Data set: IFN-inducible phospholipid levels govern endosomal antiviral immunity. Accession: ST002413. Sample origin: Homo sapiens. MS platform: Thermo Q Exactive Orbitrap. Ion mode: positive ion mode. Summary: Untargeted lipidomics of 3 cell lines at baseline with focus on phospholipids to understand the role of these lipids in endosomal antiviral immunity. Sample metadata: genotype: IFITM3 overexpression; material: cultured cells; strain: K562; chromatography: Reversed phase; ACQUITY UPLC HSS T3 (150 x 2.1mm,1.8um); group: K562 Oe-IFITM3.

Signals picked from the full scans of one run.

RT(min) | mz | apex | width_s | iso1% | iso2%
7.94 | 169.1765 | 9.3e3 | 27 | - | -
7.94 | 170.1177 | 6.8e3 | 7 | - | -
7.94 | 221.2335 | 6.7e3 | 5 | - | -
7.94 | 155.1651 | 6.3e3 | 6 | - | -
7.94 | 285.9758 | 6.0e3 | 9 | - | -
7.95 | 132.0845 | 1.7e4 | 258 | - | -
7.95 | 584.4726 | 8.2e3 | 24 | - | -
7.95 | 289.9317 | 7.5e3 | 14 | - | -
7.95 | 176.1646 | 7.0e3 | 9 | - | -
7.95 | 207.1382 | 5.9e3 | 9 | - | -
7.97 | 860.6668 | 2.4e4 | 4 | - | -
7.97 | 197.2107 | 1.0e4 | 14 | - | -
7.97 | 283.2267 | 7.4e3 | 30 | - | -
7.98 | 286.3105 | 1.5e4 | 52 | - | -
7.98 | 304.9000 | 8.8e3 | 53 | - | -
7.98 | 177.1388 | 7.7e3 | 12 | - | -
7.98 | 338.3417 | 7.3e3 | 11 | - | -
7.98 | 283.1751 | 7.1e3 | 15 | - | -
7.98 | 680.4835 | 6.2e3 | 7 | - | -
7.98 | 349.1833 | 6.2e3 | 5 | - | -
8.00 | 235.2503 | 2.6e4 | 29 | - | -
8.00 | 249.2672 | 1.9e4 | 52 | - | -
8.00 | 329.2425 | 1.6e4 | 5 | - | -
8.00 | 279.1846 | 8.4e3 | 9 | - | -
8.00 | 183.1940 | 8.2e3 | 9 | - | -
8.00 | 476.3065 | 7.9e3 | 22 | - | -
8.00 | 204.1749 | 6.7e3 | 8 | - | -
8.01 | 132.1331 | 3.7e4 | 9 | - | -
8.01 | 516.3560 | 2.0e4 | 5 | - | -
8.01 | 458.3024 | 1.8e4 | 5 | - | -
8.01 | 222.2199 | 1.2e4 | 133 | - | -
8.01 | 171.1323 | 9.0e3 | 196 | - | -
8.01 | 263.0915 | 6.3e3 | 9 | - | -
8.01 | 357.1469 | 5.9e3 | 9 | - | -
8.01 | 291.1907 | 5.9e3 | 11 | - | -
8.03 | 237.2448 | 2.5e4 | 183 | - | -
8.03 | 816.6407 | 2.2e4 | 5 | 45 | -
8.03 | 250.2512 | 1.9e4 | 199 | - | -
8.04 | 284.2949 | 1.8e4 | 53 | - | -
8.04 | 242.2480 | 1.2e4 | 39 | - | -
